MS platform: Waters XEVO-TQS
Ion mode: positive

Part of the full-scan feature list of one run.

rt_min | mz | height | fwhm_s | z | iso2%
3.88 | 714.534 | 1.1e8 | 41 | - | -
3.88 | 714.470 | 1.0e8 | 41 | - | -
3.88 | 715.302 | 8.9e7 | 40 | - | -
3.88 | 714.406 | 8.5e7 | 40 | - | -
3.88 | 715.366 | 8.3e7 | 40 | - | -
3.88 | 715.430 | 7.4e7 | 40 | - | -
3.88 | 716.006 | 6.9e7 | 39 | - | -
3.88 | 715.622 | 6.7e7 | 40 | - | -
3.88 | 715.558 | 6.7e7 | 40 | - | -
3.88 | 715.686 | 6.6e7 | 39 | - | -
3.88 | 715.878 | 6.4e7 | 39 | - | -
3.88 | 715.750 | 6.3e7 | 39 | - | -
3.88 | 715.814 | 6.2e7 | 40 | - | -
3.88 | 716.070 | 6.0e7 | 39 | - | -
3.88 | 715.942 | 5.9e7 | 42 | - | -
3.88 | 716.134 | 5.4e7 | 39 | - | -
3.88 | 714.342 | 5.2e7 | 39 | - | -
3.88 | 716.198 | 4.6e7 | 37 | - | -
3.88 | 716.262 | 4.5e7 | 34 | - | -
3.88 | 716.326 | 3.9e7 | 7 | - | -
4.25 | 716.326 | 3.5e7 | 18 | - | -
4.28 | 737.001 | 7.7e7 | 26 | - | -
4.28 | 736.488 | 5.2e7 | 21 | - | -
4.30 | 736.873 | 7.7e7 | 27 | - | -
4.30 | 736.809 | 7.7e7 | 26 | - | -
4.30 | 737.065 | 7.6e7 | 25 | - | -
4.30 | 736.937 | 7.6e7 | 26 | - | -
4.30 | 737.129 | 7.4e7 | 25 | - | -
4.30 | 736.680 | 7.2e7 | 26 | - | -
4.30 | 736.745 | 7.0e7 | 26 | - | -
4.30 | 737.193 | 6.9e7 | 25 | - | -
4.30 | 736.617 | 6.7e7 | 25 | - | -
4.30 | 737.257 | 6.3e7 | 26 | - | -
4.30 | 736.553 | 5.8e7 | 25 | - | -
4.30 | 737.897 | 5.6e7 | 18 | - | -
4.30 | 737.449 | 5.6e7 | 18 | - | -
4.30 | 737.385 | 5.3e7 | 25 | - | -
4.30 | 737.961 | 5.1e7 | 17 | - | -
4.30 | 737.769 | 5.0e7 | 17 | - | -
4.30 | 737.577 | 4.9e7 | 18 | - | -
4.30 | 737.513 | 4.8e7 | 22 | - | -
4.30 | 738.153 | 4.7e7 | 15 | - | -
4.30 | 738.217 | 4.2e7 | 15 | - | -
4.30 | 738.281 | 3.4e7 | 8 | - | -
4.32 | 737.321 | 6.0e7 | 25 | - | -
4.32 | 737.833 | 5.4e7 | 18 | - | -
4.32 | 737.641 | 5.3e7 | 17 | - | -
4.32 | 738.025 | 4.9e7 | 18 | - | -
4.32 | 737.705 | 4.9e7 | 19 | - | -
4.32 | 738.089 | 4.6e7 | 17 | - | -
4.32 | 736.425 | 3.6e7 | 10 | - | -
4.36 | 832.370 | 3.3e7 | 8 | - | -
4.40 | 730.152 | 3.4e7 | 25 | - | -
4.46 | 832.626 | 2.9e7 | 161 | - | -
4.53 | 734.312 | 3.8e7 | 267 | - | -
4.55 | 757.419 | 3.1e7 | 73 | - | -
4.59 | 515.850 | 3.0e7 | 22 | - | -
4.59 | 694.628 | 2.9e7 | 9 | - | -
4.59 | 694.692 | 2.8e7 | 9 | - | -
4.59 | 833.842 | 2.6e7 | 9 | - | -
4.61 | 832.370 | 2.7e7 | 15 | - | -
4.63 | 831.538 | 3.1e7 | 62 | - | -
4.65 | 760.235 | 3.1e7 | 77 | - | -
4.65 | 760.299 | 2.8e7 | 9 | - | -
4.74 | 536.013 | 2.9e7 | 29 | - | -
4.76 | 730.152 | 3.0e7 | 8 | - | -
4.76 | 535.757 | 3.0e7 | 39 | - | -
4.76 | 240.330 | 2.7e7 | 13 | - | -
4.78 | 712.550 | 2.5e7 | 8 | - | -
4.82 | 459.775 | 2.8e7 | 13 | - | -
4.85 | 536.205 | 2.6e7 | 13 | - | -
4.89 | 535.693 | 2.7e7 | 5 | - | -
4.95 | 832.242 | 3.1e7 | 53 | - | -
4.95 | 832.306 | 2.9e7 | 35 | - | -
4.95 | 240.074 | 2.8e7 | 8 | - | -
4.97 | 409.461 | 3.5e7 | 87 | - | -
5.03 | 694.628 | 2.7e7 | 18 | - | -
5.05 | 686.499 | 2.7e7 | 16 | - | -
5.06 | 240.266 | 2.7e7 | 24 | - | -
5.06 | 760.299 | 2.7e7 | 15 | - | -
5.16 | 734.376 | 2.7e7 | 9 | - | -
5.18 | 730.152 | 3.6e7 | 22 | - | -
5.18 | 240.330 | 2.7e7 | 14 | - | -
5.20 | 832.306 | 2.8e7 | 11 | - | -
5.24 | 832.434 | 3.1e7 | 280 | - | -
5.24 | 833.138 | 3.0e7 | 21 | - | -
5.24 | 712.550 | 2.5e7 | 14 | - | -
5.25 | 240.266 | 2.7e7 | 11 | - | -
5.27 | 536.141 | 2.8e7 | 50 | - | -
5.27 | 535.757 | 2.8e7 | 41 | - | -
5.29 | 459.775 | 2.8e7 | 19 | - | -
5.33 | 694.628 | 3.2e7 | 85 | - | -
5.33 | 833.970 | 2.5e7 | 17 | - | -
5.41 | 362.666 | 3.2e7 | 290 | - | -
5.43 | 408.629 | 2.4e7 | 8 | - | -
5.46 | 240.202 | 3.0e7 | 22 | - | -
5.50 | 715.366 | 2.9e7 | 32 | - | -
5.54 | 832.370 | 3.1e7 | 91 | - | -
5.56 | 459.775 | 2.8e7 | 9 | - | -
5.56 | 833.138 | 2.6e7 | 21 | - | -
